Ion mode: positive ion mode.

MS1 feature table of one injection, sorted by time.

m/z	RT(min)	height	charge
640.160	14.68	2.4e1	-
110.017	14.68	1.8e1	-
620.612	14.68	1.5e1	-
304.980	14.68	1.5e1	-
337.279	14.68	1.5e1	-
539.207	14.69	6.2e1	-
241.894	14.69	2.1e1	-
522.508	14.71	1.9e1	-
546.501	14.71	1.9e1	-
541.209	14.71	6.9e1	-
483.275	14.71	2.8e1	-
588.554	14.71	1.7e1	-
658.623	14.71	1.4e1	-
630.615	14.71	1.4e1	-
302.990	14.72	3.7e1	-
184.987	14.74	6.7e1	-
314.285	14.74	4.5e1	-
449.274	14.74	3.6e1	-
636.649	14.74	2.0e1	-
112.518	14.75	3.4e1	-
715.202	14.75	1.5e1	-
271.099	14.76	2.9e1	-
524.520	14.76	2.1e1	-
540.194	14.76	2.0e1	-
616.594	14.76	1.6e1	-
448.256	14.76	5.5e1	-
101.073	14.76	3.3e1	-
223.992	14.76	2.4e1	-
520.486	14.76	2.2e1	-
291.617	14.76	2.0e1	-
618.589	14.76	1.9e1	-
650.669	14.76	1.5e1	-
508.277	14.76	1.5e1	-
466.274	14.77	5.6e1	-
312.270	14.77	2.3e1	-
448.267	14.78	5.1e1	-
506.277	14.79	2.7e1	-
632.612	14.79	2.1e1	-
594.585	14.79	2.1e1	-
560.520	14.79	2.0e1	-
184.991	14.80	6.6e1	-
302.982	14.80	4.9e1	-
485.291	14.80	4.5e1	-
483.278	14.80	2.4e1	-
574.535	14.80	1.5e1	-
182.194	14.80	1.4e1	-
618.614	14.81	2.2e1	-
622.623	14.81	2.2e1	-
304.980	14.81	2.0e1	-
144.990	14.81	1.6e1	-
927.268	14.81	1.5e1	-
101.008	14.81	1.4e1	-
311.264	14.82	7.0e1	-
354.341	14.82	2.5e1	-
608.620	14.82	2.2e1	-
522.504	14.82	2.1e1	-
596.619	14.82	1.9e1	-
576.569	14.82	2.3e1	-
271.099	14.83	3.1e1	-
506.473	14.83	2.6e1	-
568.589	14.83	2.3e1	-
610.641	14.83	1.7e1	-
467.282	14.84	5.5e1	-
540.197	14.84	3.0e1	-
290.614	14.84	2.1e1	-
552.540	14.84	2.1e1	-
690.690	14.84	1.4e1	-
245.880	14.85	3.9e1	-
484.505	14.85	2.1e1	-
524.516	14.86	2.7e1	-
548.527	14.86	2.5e1	-
492.473	14.86	1.9e1	-
470.477	14.86	1.6e1	-
146.987	14.86	1.5e1	-
314.280	14.87	4.7e1	-
687.150	14.87	2.3e1	-
142.994	14.87	2.3e1	-
676.677	14.87	1.9e1	-
662.673	14.87	1.7e1	-
142.990	14.87	1.6e1	-
630.606	14.87	1.5e1	-
454.441	14.87	1.5e1	-
338.343	14.87	1.4e1	-
186.986	14.88	3.9e1	-
543.208	14.88	3.3e1	-
265.256	14.89	2.9e1	-
540.554	14.89	2.1e1	-
510.503	14.90	3.3e1	-
592.592	14.90	3.3e1	-
546.509	14.90	2.2e1	-
581.604	14.90	2.1e1	-
574.540	14.91	2.3e1	-
554.587	14.91	2.0e1	-
526.543	14.92	2.5e1	-
480.460	14.92	2.3e1	1
498.508	14.92	1.7e1	-
564.562	14.93	3.1e1	-
271.095	14.93	2.5e1	-
646.624	14.93	2.0e1	-
540.208	14.93	3.0e1	-
182.189	14.93	1.4e1	-
607.589	14.94	1.7e1	-
508.495	14.95	3.1e1	-
483.290	14.95	2.7e1	-
685.140	14.95	2.0e1	-
532.502	14.95	2.0e1	-
682.162	14.95	1.6e1	-
688.677	14.95	1.6e1	-
302.983	14.96	4.5e1	-
536.196	14.96	1.6e1	-
146.984	14.96	1.5e1	-
466.270	14.97	6.1e1	-
270.098	14.97	5.8e1	-
141.989	14.98	6.7e1	-
101.074	14.98	5.2e1	-
554.564	14.98	3.3e1	-
590.574	14.98	3.2e1	-
560.521	14.98	2.9e1	-
498.497	14.98	2.2e1	-
593.589	14.98	1.6e1	-
455.430	14.98	1.5e1	-
538.216	14.98	1.4e1	-
643.126	14.98	1.4e1	-
580.588	14.98	4.1e1	-
314.285	14.98	3.9e1	-
618.604	14.98	2.5e1	-
537.194	14.98	2.2e1	-
595.613	14.98	2.1e1	-
490.446	14.98	1.5e1	-
470.476	14.98	1.4e1	-
284.916	14.99	3.6e1	-
494.484	14.99	3.5e1	-
639.146	14.99	3.5e1	-
522.513	14.99	3.1e1	-
592.578	14.99	2.9e1	-
283.281	14.99	2.8e1	-
581.576	14.99	2.0e1	-
354.343	15.00	7.2e1	1
142.991	15.00	3.8e1	-
241.886	15.00	3.0e1	-
562.541	15.00	2.4e1	-
558.513	15.00	2.3e1	-
715.234	15.00	2.0e1	-
337.328	15.00	2.0e1	-
544.202	15.00	1.4e1	-
523.258	15.00	1.4e1	-
337.174	15.01	7.2e1	-
311.263	15.01	6.8e1	-
534.506	15.01	3.9e1	-
548.523	15.01	3.4e1	1
546.519	15.01	2.6e1	-
241.890	15.01	2.4e1	-
648.641	15.01	2.1e1	-
674.685	15.01	2.0e1	-
646.631	15.02	2.8e1	-
591.560	15.02	1.8e1	-
156.991	15.02	1.6e1	-
399.396	15.02	1.6e1	-
543.204	15.03	4.0e1	-
270.603	15.03	1.7e1	-
113.520	15.03	1.5e1	-
101.967	15.03	1.4e1	-
138.980	15.04	3.0e1	-
270.598	15.04	2.3e1	-
563.540	15.04	2.2e1	-
408.375	15.04	1.5e1	-
467.279	15.04	4.8e1	-
485.293	15.04	4.2e1	-
576.556	15.04	2.8e1	-
468.464	15.04	1.9e1	-
433.236	15.04	1.8e1	-
182.189	15.04	1.7e1	-
448.259	15.05	5.8e1	-
336.326	15.05	4.4e1	-
540.203	15.05	3.9e1	-
532.494	15.05	3.0e1	-
508.280	15.05	2.7e1	-
660.648	15.05	2.1e1	-
927.251	15.05	2.0e1	-
140.998	15.06	7.4e1	-
245.887	15.06	5.3e1	-
182.965	15.06	5.2e1	-
270.101	15.06	4.7e1	-
449.279	15.06	3.5e1	-
498.508	15.06	2.9e1	-
110.020	15.06	2.6e1	-
564.552	15.07	3.5e1	-
574.543	15.07	2.7e1	-
527.558	15.07	2.0e1	-
649.649	15.07	2.0e1	-
578.566	15.08	4.1e1	-
142.994	15.08	3.9e1	-
639.128	15.08	3.5e1	-
610.634	15.08	3.0e1	-
521.237	15.08	1.9e1	-
511.512	15.08	1.5e1	-
223.996	15.09	4.3e1	-
608.624	15.09	3.5e1	-
256.923	15.09	3.0e1	-
542.208	15.09	3.0e1	-
